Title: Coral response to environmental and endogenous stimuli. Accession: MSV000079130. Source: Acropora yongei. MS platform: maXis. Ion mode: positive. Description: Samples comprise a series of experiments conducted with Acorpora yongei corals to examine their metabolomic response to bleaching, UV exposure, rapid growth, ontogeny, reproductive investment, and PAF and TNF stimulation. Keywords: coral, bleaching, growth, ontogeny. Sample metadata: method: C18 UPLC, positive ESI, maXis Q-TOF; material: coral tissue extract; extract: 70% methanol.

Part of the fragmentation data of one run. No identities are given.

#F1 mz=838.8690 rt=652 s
(159.0082,19);
(227.0171,100);
(242.9979,13);
(295.0193,11);
(299.0477,12);
(299.0821,11);
(363.0263,56);
(364.0346,11);
(396.0400,14);
(401.3976,11);
(431.0341,61);
(432.0370,11);
(440.2842,12);
(448.9846,12);
(501.0306,10);
(504.5029,10);
(702.8001,11);
(835.7449,13)

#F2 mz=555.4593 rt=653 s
(91.0070,37);
(159.0220,44);
(198.0399,30);
(209.1585,35);
(217.0023,75);
(227.0350,100);
(228.0394,30);
(244.0374,39);
(263.3064,32);
(314.3058,31);
(325.3371,35);
(354.9749,30);
(490.3370,32);
(507.4895,30);
(511.6053,31);
(552.5541,35);
(553.2141,32);
(553.6589,33)

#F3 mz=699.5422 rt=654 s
(159.0240,9);
(222.2599,7);
(227.0357,100);
(263.2286,7);
(295.0447,15);
(304.0056,7);
(354.0526,7);
(357.2847,10);
(363.0622,18);
(410.9966,7);
(421.0367,9);
(431.0803,13);
(481.0411,8);
(520.0770,9);
(522.1990,7);
(631.4285,8);
(635.1102,7);
(637.6461,7)

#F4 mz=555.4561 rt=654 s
(129.0007,46);
(133.1460,36);
(148.0507,43);
(159.0214,100);
(175.0161,42);
(184.1327,28);
(198.0369,42);
(201.0249,49);
(217.0086,37);
(218.0248,28);
(227.0330,58);
(307.3361,27);
(313.2949,35);
(315.2873,35);
(349.2933,32);
(503.0818,32);
(516.6644,28);
(553.5741,42)

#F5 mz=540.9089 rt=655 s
(91.0050,12);
(135.0522,20);
(142.9867,13);
(159.0257,20);
(198.0481,18);
(201.0270,100);
(201.0540,12);
(227.0338,16);
(229.0413,10);
(255.2232,11);
(256.0347,13);
(269.0281,11);
(306.2797,11);
(493.5551,12);
(538.5617,12);
(538.6232,12);
(538.7955,11);
(539.0596,15)

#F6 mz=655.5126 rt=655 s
(130.0357,52);
(148.9892,55);
(150.1796,57);
(159.0233,68);
(227.0360,100);
(228.0658,50);
(235.2641,54);
(238.0046,48);
(245.0726,51);
(316.1814,60);
(317.2583,59);
(337.0507,51);
(405.0569,58);
(522.6027,66);
(596.7148,53);
(653.6676,60);
(653.8248,60);
(653.8534,54)

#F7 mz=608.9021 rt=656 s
(106.9889,20);
(196.1418,19);
(201.0254,81);
(202.0398,15);
(227.0390,25);
(244.0335,17);
(266.0680,17);
(267.0656,20);
(269.0373,34);
(280.2592,19);
(325.2929,22);
(337.0561,100);
(372.3002,20);
(405.0653,71);
(407.0906,15);
(421.0929,16);
(563.6736,16);
(606.5674,17)

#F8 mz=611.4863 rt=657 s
(135.0522,7);
(136.1230,8);
(159.0192,16);
(201.0283,100);
(217.0088,7);
(227.0357,17);
(244.0369,8);
(273.2428,8);
(287.2303,9);
(337.0486,11);
(405.0614,7);
(409.0493,8);
(421.3793,7);
(526.6382,7);
(576.1001,9);
(596.6207,7);
(597.6105,8);
(608.8303,7)

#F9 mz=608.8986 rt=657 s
(130.0374,12);
(135.0533,6);
(159.0222,12);
(201.0273,100);
(208.1919,6);
(227.0370,6);
(229.0440,6);
(251.0110,9);
(269.0445,8);
(295.3119,7);
(317.2516,6);
(327.1160,7);
(337.0536,21);
(351.3158,6);
(473.4265,6);
(521.0346,7);
(597.0975,6);
(597.6251,6)

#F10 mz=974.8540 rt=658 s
(227.0348,100);
(266.0552,13);
(301.3276,11);
(311.0318,12);
(311.1301,14);
(353.0454,13);
(363.0650,37);
(431.0819,48);
(433.0904,13);
(495.3648,12);
(499.0880,40);
(567.1117,40);
(634.0364,12);
(635.1147,31);
(703.1095,13);
(703.7753,12);
(810.1007,14);
(965.1581,12)

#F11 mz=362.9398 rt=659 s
(108.0047,19);
(155.1978,15);
(159.0234,100);
(191.1732,12);
(192.1818,9);
(227.0393,14);
(227.0637,22);
(229.1049,6);
(230.1429,16);
(231.1431,12);
(240.1445,13);
(290.2650,18);
(305.3229,22);
(343.2230,10);
(349.2826,14);
(361.3906,17)

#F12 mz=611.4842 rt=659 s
(161.0093,12);
(201.0256,100);
(203.0717,13);
(216.9947,15);
(227.0393,18);
(236.1849,13);
(262.2127,14);
(269.9598,12);
(271.1188,13);
(294.9810,12);
(296.2610,12);
(311.0501,12);
(325.0680,14);
(337.0650,38);
(576.1064,13);
(604.3363,11);
(609.5983,23);
(609.9719,12)

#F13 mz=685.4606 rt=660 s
(107.1070,47);
(158.9901,98);
(200.9858,62);
(203.1809,100);
(226.9937,86);
(244.0000,81);
(307.2262,61);
(330.0206,61);
(347.9681,46);
(353.9825,53);
(505.3741,51);
(571.6161,69);
(596.9448,50);
(619.6436,61);
(620.6685,51);
(627.7746,56);
(641.9719,55);
(683.6831,59)

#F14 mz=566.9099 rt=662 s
(90.9756,7);
(103.0498,6);
(150.1211,6);
(158.9626,52);
(159.9658,7);
(160.9721,6);
(216.9304,9);
(226.9521,100);
(227.9556,25);
(257.9291,6);
(280.9946,6);
(283.2543,6);
(298.0428,7);
(308.1806,6);
(436.8898,6);
(496.3402,8);
(529.4636,8);
(548.5825,6)

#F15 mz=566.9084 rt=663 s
(90.9760,7);
(103.0068,8);
(149.1295,7);
(158.9631,73);
(181.0749,7);
(226.9496,100);
(227.0319,8);
(267.2702,8);
(291.2466,6);
(294.9396,14);
(362.9223,14);
(428.2120,8);
(437.0413,7);
(528.4354,9);
(531.8308,8);
(533.3786,10);
(564.6024,7);
(565.0389,9)

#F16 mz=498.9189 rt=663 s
(90.9725,14);
(92.9782,8);
(125.0425,8);
(150.1227,6);
(158.9624,100);
(160.9653,6);
(162.0453,6);
(206.1107,7);
(221.1085,8);
(226.9515,71);
(227.0427,9);
(256.2619,6);
(275.0103,6);
(275.0797,9);
(429.2875,6);
(495.5690,9);
(496.5777,9);
(497.3090,7)

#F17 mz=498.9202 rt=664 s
(90.9779,8);
(150.1199,7);
(158.9627,100);
(159.9690,8);
(161.0229,8);
(165.0838,7);
(176.9711,11);
(217.1514,8);
(224.9658,8);
(226.9504,40);
(227.9516,8);
(255.1156,7);
(295.0826,8);
(364.1849,7);
(364.2874,8);
(365.1768,9);
(434.1865,10);
(496.5709,14)

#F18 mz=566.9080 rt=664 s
(73.0475,6);
(90.9757,9);
(158.9622,92);
(173.0038,6);
(176.9658,6);
(181.0771,6);
(211.1781,7);
(218.9176,5);
(222.9851,5);
(226.9483,100);
(228.9503,7);
(231.0480,7);
(267.1230,5);
(294.9366,11);
(312.0261,5);
(329.1355,5);
(362.9213,5)

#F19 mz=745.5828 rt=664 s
(134.9981,25);
(136.0500,31);
(158.9672,26);
(200.9530,86);
(201.9457,33);
(226.9473,30);
(235.0858,28);
(336.9244,100);
(337.9154,32);
(348.1038,28);
(352.8819,28);
(363.9191,48);
(404.9084,47);
(435.0536,26);
(474.9569,32);
(519.8500,25);
(582.8686,38);
(673.6051,26)

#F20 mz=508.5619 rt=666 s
(107.9679,100);
(135.0037,48);
(136.1159,40);
(148.9357,46);
(158.9621,63);
(181.0891,53);
(193.0785,41);
(197.9734,50);
(216.9213,48);
(243.9359,55);
(277.1411,42);
(282.3275,41);
(284.2880,40);
(303.1594,46);
(353.1669,43);
(370.1287,43);
(374.1329,47);
(433.2529,47)

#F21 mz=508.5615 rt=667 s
(140.1441,50);
(158.9654,28);
(203.0664,43);
(235.9128,33);
(238.9054,52);
(242.2889,35);
(256.2671,100);
(257.2588,42);
(259.2834,32);
(277.1386,45);
(305.1978,32);
(345.2208,41);
(347.2242,31);
(371.1605,39);
(422.3340,35);
(492.5392,44);
(505.3334,34);
(506.3450,42)

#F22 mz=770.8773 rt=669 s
(129.9848,14);
(150.1297,21);
(158.9643,11);
(226.9493,100);
(227.9559,26);
(243.9390,10);
(294.9366,28);
(303.9813,11);
(325.0204,11);
(333.9539,11);
(340.1725,11);
(362.9246,61);
(363.8382,11);
(430.9160,33);
(472.8850,10);
(491.3289,10);
(585.5618,10);
(766.5439,10)

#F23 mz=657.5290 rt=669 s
(150.1266,100);
(151.1250,24);
(190.9165,24);
(226.9566,29);
(228.9610,24);
(327.1083,30);
(329.0729,37);
(383.3079,29);
(406.9261,29);
(408.9077,37);
(443.1597,32);
(456.2552,28);
(547.0029,33);
(556.4268,27);
(586.5012,26);
(590.8131,28);
(593.5203,32);
(655.4084,26)

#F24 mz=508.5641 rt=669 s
(129.9802,37);
(150.1258,51);
(159.9677,50);
(200.9533,33);
(211.2462,48);
(217.9343,50);
(230.9317,53);
(254.2885,45);
(256.2931,31);
(282.3198,100);
(284.2933,37);
(294.9344,27);
(305.1796,40);
(358.9992,40);
(413.2130,31);
(492.5208,31);
(493.1393,37);
(494.3333,25)

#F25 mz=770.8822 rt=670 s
(78.9070,13);
(108.0752,12);
(200.9479,12);
(218.9127,12);
(226.9524,100);
(227.9479,16);
(263.1255,12);
(294.9352,38);
(336.9310,16);
(362.9266,87);
(367.8723,13);
(421.8941,14);
(430.9118,35);
(462.8796,12);
(498.8999,12);
(643.4629,14);
(726.6585,12);
(767.5377,12)

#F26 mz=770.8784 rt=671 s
(111.0396,8);
(148.9744,9);
(150.1329,8);
(153.0044,9);
(158.9606,15);
(226.9496,100);
(294.9411,29);
(336.9375,10);
(362.9216,33);
(363.9293,27);
(363.9553,8);
(365.8409,10);
(373.0245,10);
(419.2457,9);
(430.9103,39);
(437.8833,8);
(499.9056,8);
(500.9206,9)

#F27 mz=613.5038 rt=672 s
(134.9978,35);
(150.1240,69);
(151.1329,35);
(182.0838,34);
(200.9497,46);
(226.9500,100);
(244.1407,33);
(270.9717,45);
(273.1825,40);
(285.0349,42);
(345.1896,32);
(362.9384,48);
(371.1818,32);
(385.2707,51);
(400.2566,34);
(417.3530,31);
(480.2220,41);
(547.0298,37)

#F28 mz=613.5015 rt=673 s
(108.0806,91);
(135.0509,59);
(183.0907,58);
(202.9928,62);
(208.9334,88);
(216.9209,82);
(247.1204,66);
(268.2358,63);
(300.2630,66);
(336.9137,66);
(339.1127,68);
(385.2624,78);
(413.2856,72);
(478.3053,59);
(610.3344,70);
(610.4771,91);
(611.3423,100);
(611.4380,68)

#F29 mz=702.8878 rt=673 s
(114.1258,5);
(158.9626,17);
(159.9610,6);
(206.0895,6);
(223.0851,5);
(226.9485,100);
(227.9557,13);
(228.9565,6);
(243.9489,5);
(270.9774,5);
(294.9320,11);
(298.9023,6);
(362.9212,7);
(430.9052,6);
(556.8577,7);
(558.4368,5);
(616.7823,6);
(643.5457,5)

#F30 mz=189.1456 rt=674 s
(100.9522,8);
(132.0746,13);
(134.0947,100);
(135.0965,41);
(143.0669,15);
(143.9084,12);
(146.0964,16);
(148.1132,6);
(149.1175,86);
(150.1230,16);
(153.0744,11);
(159.0896,34);
(160.1119,11);
(161.1006,5);
(163.1151,14);
(172.1068,14);
(173.1069,16);
(174.1193,15)
